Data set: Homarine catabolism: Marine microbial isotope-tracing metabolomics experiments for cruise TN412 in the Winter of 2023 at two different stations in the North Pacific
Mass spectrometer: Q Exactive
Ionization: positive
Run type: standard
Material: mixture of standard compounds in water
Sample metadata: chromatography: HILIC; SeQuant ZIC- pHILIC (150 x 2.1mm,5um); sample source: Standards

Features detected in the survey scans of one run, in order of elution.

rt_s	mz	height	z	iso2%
143	526.883	2.7e4	-	-
144	233.040	1.5e5	-	-
144	207.100	5.4e4	-	-
144	199.060	5.1e4	-	-
144	115.123	4.0e4	-	-
144	157.097	3.3e4	-	-
144	112.062	3.2e4	-	-
145	300.102	5.5e4	-	-
145	143.040	5.0e4	-	-
145	152.047	3.9e4	-	-
145	108.081	3.7e4	-	-
145	141.114	3.2e4	-	-
145	97.040	2.9e4	-	-
145	227.222	2.9e4	-	-
146	113.110	2.0e5	-	-
146	107.967	3.4e4	-	-
146	88.051	3.2e4	-	-
147	62.061	1.1e5	-	-
147	339.004	3.8e4	-	-
147	203.092	3.7e4	-	-
147	402.882	3.6e4	-	-
147	319.895	3.5e4	-	-
147	188.027	2.9e4	-	-
148	66.035	3.3e4	-	-
149	148.097	3.1e4	-	-
149	199.181	2.7e4	-	-
150	105.074	5.5e4	-	-
150	97.992	3.3e4	-	-
150	123.041	7.2e4	-	-
150	225.037	6.3e4	-	-
150	60.065	4.8e4	-	-
150	154.098	4.7e4	-	-
150	354.099	3.1e4	-	-
150	251.985	2.9e4	-	-
150	169.122	2.7e4	-	-
152	144.928	4.9e4	-	-
152	87.056	3.5e4	-	-
153	246.134	3.1e4	-	-
153	334.944	2.9e4	-	-
154	296.918	5.7e4	-	-
154	105.045	3.5e4	-	-
157	150.027	3.7e4	-	-
158	113.110	1.8e5	1	-
158	79.022	7.3e4	-	-
158	269.987	5.9e4	-	-
159	112.050	8.1e4	-	-
159	159.102	3.1e4	-	-
160	112.176	4.4e4	-	-
160	213.094	4.1e4	-	-
160	116.053	2.9e4	-	-
161	117.102	4.5e4	-	-
161	177.040	4.3e4	-	-
161	313.144	4.0e4	-	-
161	111.067	3.1e4	-	-
162	271.985	5.1e4	-	-
162	216.988	4.7e4	-	-
162	117.066	3.1e4	-	-
162	106.053	3.0e4	-	-
162	354.099	2.8e4	-	-
162	155.107	2.7e4	-	-
162	142.123	2.9e4	-	-
164	160.023	3.1e4	-	-
164	112.200	3.0e4	-	-
165	171.138	4.0e4	-	-
165	149.027	2.8e4	-	-
168	285.200	3.8e4	-	-
168	103.095	2.9e4	-	-
169	265.104	2.7e4	-	-
170	476.168	1.0e5	1	-
170	455.026	4.3e4	-	-
170	195.088	4.0e4	-	-
171	223.046	1.1e5	-	-
171	102.055	9.9e4	-	-
171	236.073	6.0e4	-	-
171	81.034	4.9e4	-	-
171	205.035	3.6e4	-	-
171	551.134	3.0e4	-	-
171	334.150	2.8e4	-	-
171	170.027	2.6e4	-	-
172	146.980	2.2e5	-	-
172	265.080	1.8e5	-	-
172	327.054	1.0e5	-	-
172	112.062	3.5e4	-	-
172	167.107	3.0e4	-	-
173	353.936	1.4e5	-	-
173	393.026	6.8e4	-	-
173	128.054	6.1e4	-	-
173	268.104	4.5e4	-	-
173	242.223	3.5e4	-	-
173	93.045	3.3e4	-	-
173	239.149	3.1e4	-	-
173	362.984	3.8e4	-	-
173	433.018	3.6e4	-	-
173	207.018	3.2e4	-	-
176	288.065	5.6e4	-	-
176	105.045	4.5e4	-	-
176	111.092	3.1e4	-	-
177	69.045	4.4e4	-	-
177	358.234	4.2e4	-	-
177	227.213	2.8e4	-	-
